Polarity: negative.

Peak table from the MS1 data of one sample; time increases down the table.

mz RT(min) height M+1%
698.093 1.97 2.3e1 -
145.936 1.98 9.1e0 -
132.873 1.98 7.8e0 -
105.938 1.98 5.1e0 -
137.012 1.99 4.7e1 -
612.139 1.99 3.5e1 -
218.875 1.99 1.3e1 -
1059.319 2.00 2.2e1 -
343.111 2.00 2.0e1 -
620.058 2.00 5.1e0 -
164.894 2.00 4.4e0 -
548.970 2.01 2.0e1 -
162.903 2.01 1.0e1 -
700.124 2.02 1.3e1 -
151.897 2.02 8.7e0 -
134.995 2.03 9.1e0 -
113.026 2.05 9.1e0 -
112.988 2.05 6.1e0 -
113.029 2.05 8.8e0 -
159.890 2.06 7.1e0 -
136.864 2.06 6.1e0 -
137.012 2.07 4.7e1 -
1191.388 2.07 2.1e1 -
1079.812 2.07 1.3e1 -
132.874 2.08 1.4e1 -
104.934 2.08 7.1e0 -
1232.378 2.10 1.0e1 -
103.918 2.10 8.5e0 -
183.024 2.11 1.7e1 -
1160.342 2.13 5.0e0 -
116.932 2.14 2.0e1 -
162.898 2.14 1.0e1 -
436.038 2.14 9.1e0 -
102.951 2.15 2.0e1 -
146.942 2.15 1.0e1 -
132.871 2.16 6.1e0 -
161.898 2.16 4.1e0 -
612.151 2.16 2.1e1 -
685.180 2.17 2.0e1 -
779.241 2.18 1.2e1 -
112.989 2.18 6.1e0 -
162.985 2.19 9.1e0 -
150.915 2.19 5.1e0 -
937.259 2.20 1.4e1 -
403.001 2.21 2.1e1 -
229.021 2.21 8.1e0 -
134.869 2.21 8.1e0 -
401.993 2.22 1.9e1 -
359.015 2.22 8.1e0 -
174.884 2.22 7.1e0 -
206.978 2.23 1.5e1 -
117.933 2.23 5.1e0 -
152.900 2.24 1.7e1 -
146.935 2.25 9.5e0 -
134.992 2.26 1.0e1 -
178.977 2.26 6.1e0 -
103.927 2.27 1.5e1 -
643.115 2.28 2.2e1 -
362.031 2.29 5.2e1 -
372.045 2.29 2.3e1 -
612.157 2.30 1.5e1 -
309.119 2.31 3.5e1 -
161.045 2.31 1.9e1 -
162.987 2.31 1.0e1 -
118.993 2.33 6.1e0 -
134.992 2.35 9.2e0 -
156.895 2.35 8.1e0 -
284.130 2.36 1.9e1 -
366.032 2.37 1.3e1 -
118.996 2.37 6.0e0 -
137.012 2.38 5.1e1 -
538.130 2.38 2.5e1 -
162.983 2.38 1.1e1 -
178.983 2.38 6.1e0 -
566.054 2.38 5.1e0 -
101.954 2.38 4.1e0 -
183.019 2.38 1.7e1 -
162.899 2.40 9.1e0 -
163.041 2.41 4.1e1 -
368.982 2.41 1.8e1 -
119.054 2.41 1.7e1 -
367.074 2.42 2.9e1 -
611.142 2.43 3.2e1 -
103.058 2.44 7.1e0 -
103.925 2.44 1.3e1 -
1010.329 2.44 4.1e0 -
116.930 2.46 1.9e1 -
101.027 2.46 1.6e1 -
161.047 2.47 3.5e1 -
113.028 2.47 1.4e1 -
356.000 2.47 1.2e1 -
612.140 2.47 1.0e1 -
134.874 2.47 8.1e0 -
102.951 2.49 2.5e1 -
112.985 2.49 5.1e0 -
363.172 2.50 4.1e0 -
450.053 2.51 2.4e1 -
262.863 2.53 1.1e1 -
159.899 2.53 8.3e0 -
114.059 2.53 5.1e0 -
132.874 2.55 5.1e0 -
145.933 2.55 1.0e1 -
151.903 2.57 3.0e0 -
481.040 2.58 2.4e1 -
487.991 2.58 7.1e0 -
404.020 2.59 2.8e1 -
493.023 2.59 2.3e1 -
378.984 2.59 2.1e1 -
162.892 2.59 9.1e0 -
480.047 2.60 4.1e1 -
152.902 2.60 2.7e1 -
161.892 2.60 4.1e0 -
183.019 2.61 1.4e1 -
156.895 2.62 5.1e0 -
114.058 2.65 1.8e1 -
482.020 2.65 9.8e0 -
101.945 2.65 5.1e0 -
415.997 2.66 2.3e1 -
461.016 2.66 1.1e1 -
162.983 2.66 6.1e0 -
153.021 2.66 4.1e1 -
403.050 2.66 3.8e1 -
176.080 2.66 2.3e1 -
431.986 2.66 1.6e1 -
641.971 2.66 1.3e1 -
112.984 2.66 7.1e0 -
368.994 2.67 2.9e1 -
367.993 2.67 1.8e1 -
109.033 2.67 1.4e1 -
128.076 2.68 1.5e1 -
134.869 2.70 4.1e0 -
833.288 2.71 1.8e1 -
103.922 2.71 1.4e1 -
146.085 2.71 1.1e1 -
152.899 2.72 9.1e0 -
727.191 2.73 5.5e1 -
206.977 2.74 1.5e1 -
429.824 2.74 7.1e0 -
500.144 2.75 5.1e0 -
101.954 2.76 6.1e0 -
138.059 2.77 5.3e1 -
208.978 2.77 6.1e0 -
178.840 2.77 5.1e0 -
477.023 2.77 5.1e0 -
118.946 2.77 3.0e0 -
236.978 2.77 2.0e1 -
160.042 2.77 1.4e1 -
565.051 2.78 8.1e0 -
218.871 2.80 6.1e0 -
137.010 2.81 5.3e1 -
161.084 2.82 3.2e1 -
515.152 2.82 2.4e1 -
134.987 2.82 9.1e0 -
145.937 2.83 7.1e0 -
359.007 2.84 2.0e1 -
295.995 2.84 4.1e0 -
354.094 2.85 4.2e1 -
112.985 2.85 7.1e0 -
454.044 2.86 2.3e1 -
152.899 2.88 1.1e1 -
151.040 2.88 8.1e0 -
173.872 2.88 9.5e0 -
151.914 2.88 4.1e0 -
102.950 2.90 2.2e1 -
385.117 2.91 5.7e1 -
116.931 2.91 2.6e1 -
611.153 2.92 1.3e1 -
115.924 2.93 5.1e0 -
118.993 2.94 8.1e0 -
206.974 2.98 1.7e1 -
183.018 2.98 1.4e1 -
1154.416 3.00 1.4e1 -
118.998 3.00 5.7e0 -
565.048 3.03 9.2e0 -
145.934 3.04 9.1e0 -
137.013 3.05 4.5e1 -
103.922 3.05 1.0e1 -
514.970 3.09 4.7e1 -
408.043 3.09 2.2e1 -
868.059 3.10 4.9e1 -
945.027 3.10 3.3e1 -
242.018 3.11 5.7e1 -
883.053 3.11 4.1e1 -
1290.124 3.11 3.1e1 -
996.981 3.11 2.5e1 -
982.030 3.11 2.0e1 -
584.100 3.11 2.0e1 -
324.851 3.11 1.2e1 -
1331.080 3.12 4.8e1 -
260.013 3.12 4.8e1 -
340.098 3.12 4.7e1 -
1395.024 3.12 4.7e1 -
406.048 3.12 4.6e1 -
1166.200 3.12 3.5e1 -
900.019 3.12 3.4e1 -
614.083 3.12 2.9e1 -
1818.046 3.12 2.9e1 -
947.011 3.12 2.8e1 -
733.966 3.12 1.9e1 -
101.026 3.12 1.0e1 -
426.029 3.13 5.3e1 -
858.095 3.13 4.7e1 -
893.023 3.13 4.3e1 -
1281.180 3.13 3.3e1 -
426.607 3.13 2.2e1 -
816.056 3.14 5.7e1 -
1334.055 3.14 5.5e1 -
183.019 3.14 1.5e1 -
570.937 3.15 5.7e1 47
910.013 3.15 4.2e1 -
508.105 3.15 3.0e1 -
184.875 3.15 1.1e1 -
547.933 3.15 1.6e1 -
472.971 3.16 5.4e1 -
420.262 3.16 2.2e1 -
152.900 3.17 3.6e1 -
102.950 3.18 1.8e1 -
112.987 3.20 6.1e0 -
117.057 3.22 2.3e1 -
162.986 3.22 6.1e0 -
1297.426 3.22 5.1e0 -
421.385 3.23 8.4e0 -
190.930 3.23 8.0e0 -
183.015 3.24 2.0e1 -
103.923 3.24 1.3e1 -
324.075 3.24 7.1e0 -
116.927 3.25 2.4e1 -
161.038 3.25 7.1e0 -
101.953 3.26 7.1e0 -
371.099 3.26 2.4e1 -
354.080 3.26 1.4e1 -
267.091 3.27 3.4e1 -
285.029 3.27 3.3e1 -
173.873 3.27 6.8e0 -
118.994 3.27 6.1e0 -
102.952 3.28 2.6e1 -
475.151 3.28 1.5e1 -
112.989 3.31 6.1e0 -
343.069 3.31 5.7e1 -
784.157 3.33 3.3e1 -
150.913 3.33 3.0e0 -
178.986 3.34 1.3e1 -
209.051 3.35 6.1e0 -
116.931 3.36 3.0e1 -
183.018 3.36 2.0e1 -
786.168 3.36 4.1e0 -
534.956 3.37 1.0e1 -
371.098 3.39 1.9e1 -
944.146 3.40 2.6e1 -
115.921 3.40 1.1e1 -
720.999 3.41 4.9e1 -
934.093 3.41 4.3e1 -
168.893 3.41 1.7e1 -
345.915 3.42 4.3e1 -
152.897 3.42 3.5e1 -
1048.990 3.42 3.2e1 -
450.869 3.42 2.8e1 -
226.881 3.42 2.5e1 -
1265.266 3.42 1.7e1 -
574.950 3.42 1.3e1 -
499.973 3.42 5.6e1 -
543.983 3.42 2.8e1 -
469.048 3.42 2.2e1 -
582.968 3.42 1.6e1 -
662.030 3.42 1.3e1 -
179.891 3.42 1.1e1 -
210.900 3.42 7.9e0 -
568.980 3.43 2.9e1 -
887.096 3.43 2.0e1 -
502.982 3.44 3.7e1 -
531.043 3.45 4.8e1 -
208.039 3.45 3.4e1 -
548.982 3.45 2.3e1 -
115.926 3.47 5.1e0 -
421.053 3.49 2.7e1 -
160.043 3.50 4.3e1 -
784.153 3.50 2.8e1 -
295.080 3.50 1.3e1 -
400.012 3.50 1.0e1 -
152.896 3.51 1.0e1 -
101.946 3.51 6.1e0 -
146.942 3.52 1.4e1 -
100.943 3.52 6.4e0 -
171.875 3.52 4.1e0 -
223.066 3.53 1.4e1 -
771.201 3.53 1.2e1 -
438.043 3.54 1.8e1 -
145.930 3.54 9.1e0 -
352.845 3.54 7.1e0 -
174.875 3.54 5.1e0 -
680.214 3.56 2.4e1 -
101.027 3.56 4.1e0 -
492.102 3.58 3.3e1 -
785.153 3.58 1.2e1 -
452.058 3.59 8.9e0 -
183.017 3.59 1.9e1 -
162.990 3.59 1.2e1 -
611.157 3.59 7.6e0 -
609.145 3.60 3.6e1 -
455.107 3.60 2.3e1 -
152.900 3.60 9.4e0 -
128.929 3.60 5.1e0 -
609.158 3.61 3.7e1 -
351.125 3.61 3.1e1 16
337.108 3.61 2.2e1 -
118.996 3.63 7.1e0 -
160.899 3.63 5.1e0 -
102.951 3.64 2.4e1 -
653.184 3.64 4.1e0 -
206.971 3.65 1.6e1 -
101.945 3.67 5.1e0 -
134.987 3.68 1.1e1 -
165.911 3.68 5.1e0 -
684.256 3.69 2.5e1 -
146.942 3.69 1.3e1 -
785.148 3.70 8.4e0 -
174.876 3.70 8.1e0 -
510.102 3.71 3.2e1 -
355.108 3.71 1.9e1 -
446.096 3.71 1.3e1 -
451.045 3.72 2.2e1 -
162.992 3.72 1.2e1 -
422.047 3.74 1.1e1 -
262.860 3.74 9.1e0 -
100.940 3.74 6.1e0 -
273.128 3.74 6.1e0 -
870.131 3.75 3.6e1 -
385.117 3.75 5.5e1 -
840.134 3.75 5.3e1 77
1134.292 3.75 4.1e1 -
938.059 3.75 2.2e1 -
828.102 3.76 1.4e1 -
933.224 3.76 1.1e1 -
161.049 3.77 3.0e1 -
784.143 3.77 2.4e1 -
101.026 3.77 1.6e1 -
101.945 3.77 6.1e0 -
183.016 3.78 1.5e1 -
504.034 3.80 3.7e1 -
504.988 3.81 5.4e1 -
925.075 3.81 3.7e1 -
583.206 3.81 1.7e1 -
548.983 3.81 3.5e1 -
909.096 3.81 2.8e1 -
908.068 3.81 1.4e1 -
876.082 3.82 2.3e1 -
537.012 3.83 5.2e1 -
889.089 3.83 3.7e1 -
584.959 3.83 2.6e1 -
583.944 3.83 8.1e0 -
447.061 3.84 5.2e1 -
137.011 3.84 5.1e1 -
1181.320 3.84 4.8e1 -
796.200 3.85 5.7e1 -
367.110 3.85 5.4e1 -
506.048 3.85 3.8e1 -
535.042 3.85 3.2e1 -
443.059 3.85 2.8e1 -
232.042 3.85 2.7e1 -
868.156 3.85 2.3e1 -
520.004 3.85 2.2e1 -
183.014 3.85 1.6e1 -
289.072 3.85 1.5e1 -
807.193 3.85 1.4e1 -
161.051 3.85 1.2e1 -
427.113 3.86 4.6e1 -
646.966 3.86 2.3e1 -
115.919 3.86 1.2e1 -
113.027 3.86 1.7e1 -
632.949 3.86 1.2e1 -
419.128 3.88 2.0e1 -
193.048 3.88 1.8e1 -
433.210 3.89 2.3e1 -
377.001 3.92 2.0e1 -
767.048 3.92 9.1e0 -
771.202 3.93 5.2e1 -
863.172 3.93 3.1e1 -
711.114 3.94 4.9e1 -
420.051 3.94 4.1e1 -
345.917 3.94 2.6e1 -
877.175 3.94 2.1e1 -
475.053 3.95 5.8e1 -
152.898 3.95 3.3e1 -
578.986 3.95 3.2e1 -
429.138 3.95 2.0e1 -
541.039 3.95 1.9e1 -
508.117 3.96 2.0e1 -
115.922 3.96 1.5e1 -
103.921 3.96 1.0e1 -
146.943 3.97 1.1e1 -
739.224 3.97 4.3e1 -
183.018 3.97 1.8e1 -
530.036 3.98 4.4e1 -
265.075 3.98 4.1e1 -
438.037 3.98 2.7e1 -
823.189 3.99 4.7e1 -
428.009 3.99 3.4e1 -
793.172 3.99 2.2e1 -
534.010 3.99 1.3e1 -
872.126 3.99 9.5e0 -
